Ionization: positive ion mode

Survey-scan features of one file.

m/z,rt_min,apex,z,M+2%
657.270,5.36,6.3e4,-,-
816.436,5.36,5.3e4,-,-
390.649,5.36,5.0e4,-,-
1290.085,5.38,3.0e5,1,-
946.500,5.38,2.7e5,1,-
456.220,5.38,2.4e5,1,-
1272.032,5.38,1.9e5,2,-
286.285,5.38,1.9e5,-,-
1270.856,5.38,1.8e5,3,-
1290.565,5.38,1.8e5,1,-
1270.379,5.38,1.7e5,3,-
1271.978,5.38,1.4e5,2,-
1310.566,5.38,1.4e5,-,-
815.490,5.38,1.3e5,-,-
754.433,5.38,1.3e5,-,-
295.102,5.38,1.3e5,-,-
1271.859,5.38,1.2e5,-,-
1270.153,5.38,9.8e4,-,-
1252.094,5.38,7.8e4,-,-
1201.558,5.38,7.6e4,2,-
663.768,5.38,7.5e4,-,-
1272.259,5.38,7.3e4,2,-
1048.531,5.38,7.3e4,-,-
203.866,5.38,7.1e4,-,-
649.796,5.38,6.1e4,-,-
1190.081,5.38,6.1e4,-,-
644.799,5.38,6.1e4,-,-
261.149,5.38,5.9e4,-,-
318.029,5.38,5.5e4,-,-
808.743,5.38,5.3e4,-,-
501.240,5.38,3.9e4,-,-
1402.646,5.38,3.2e4,-,-
1270.891,5.40,1.5e5,3,-
1312.581,5.40,1.1e5,2,-
1251.114,5.40,1.1e5,-,-
652.425,5.40,1.1e5,-,-
1284.584,5.40,7.0e4,-,-
442.514,5.40,6.8e4,-,-
247.133,5.40,6.5e4,-,-
245.092,5.40,6.2e4,-,-
